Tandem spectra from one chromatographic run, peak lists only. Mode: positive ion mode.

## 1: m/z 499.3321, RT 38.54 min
strong (>30%): 443.2696
medium (5-30%): 387.2070 499.3317

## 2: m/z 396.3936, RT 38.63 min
strong (>30%): 323.3451 378.3076
medium (5-30%): 268.2461 284.2874 312.3358 336.4138 338.4128 340.3412 350.3518 351.3831 354.3942 360.3384 368.3835 379.3885

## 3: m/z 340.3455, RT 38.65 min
strong (>30%): 305.3205 323.3241
medium (5-30%): 304.3199 322.3795
weak (<5%): 213.2132 214.2448 241.2850 242.2772 256.2355 269.2926 270.3181 303.3503

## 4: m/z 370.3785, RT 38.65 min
strong (>30%): 352.3566
medium (5-30%): 284.3305 310.3089 314.1866 324.3264 325.3286 342.3718
weak (<5%): 95.0856 97.1009 109.1004 142.1230 231.8046 326.3428 340.3550

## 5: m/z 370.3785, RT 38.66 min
strong (>30%): 352.4012
medium (5-30%): 314.2799 325.3682
weak (<5%): 284.3398 335.4123 340.3965 355.0849

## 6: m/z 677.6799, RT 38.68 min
strong (>30%): 184.0729 395.2679
medium (5-30%): 185.0765
weak (<5%): 195.0907 213.8903 343.1252 375.2278 565.3123 583.8284

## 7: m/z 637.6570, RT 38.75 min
strong (>30%): 402.1904 403.1929 458.2538 459.2550 525.1917 581.2420
medium (5-30%): 135.0794 179.1060 337.0197 345.1215 393.0826 401.1777 457.2503 563.3223

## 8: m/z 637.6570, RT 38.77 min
strong (>30%): 326.3895 581.3130
medium (5-30%): 312.3619 525.3721 582.3192 619.6007 629.2987
weak (<5%): 458.2526 459.3750 513.3239 577.5533 620.5979

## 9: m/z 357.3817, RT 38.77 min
strong (>30%): 184.2051 212.2359 232.1688 301.3276 339.3448
medium (5-30%): 121.1007 185.2088 203.1379 209.0787 213.2388 283.3187 327.3414 338.3719 351.7570

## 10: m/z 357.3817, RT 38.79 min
strong (>30%): 265.2765 301.2966 339.3185
medium (5-30%): 137.0929 160.9662 203.2323 209.1960 217.2318 223.2605 227.1039 257.2219 273.3036 283.3217 340.2653

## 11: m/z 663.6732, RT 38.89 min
strong (>30%): 495.2640 551.3289
medium (5-30%): 184.0728 439.2002 607.3966
weak (<5%): 185.0768 317.0240 359.0366 370.2447 372.7578 384.9925 508.6916 647.5497 657.1812

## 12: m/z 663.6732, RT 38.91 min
strong (>30%): 607.3802
medium (5-30%): 551.3333 608.3672 645.5348 646.5960
weak (<5%): 184.0563 326.3689 603.5529 654.9684

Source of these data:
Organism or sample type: Homo sapiens
MS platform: LTQ Orbitrap Velos
Method: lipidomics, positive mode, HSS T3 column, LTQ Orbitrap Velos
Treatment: mock infection
Material: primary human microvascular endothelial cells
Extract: MPLEx chloroform phase (lipids)
Time: 12 h
Title: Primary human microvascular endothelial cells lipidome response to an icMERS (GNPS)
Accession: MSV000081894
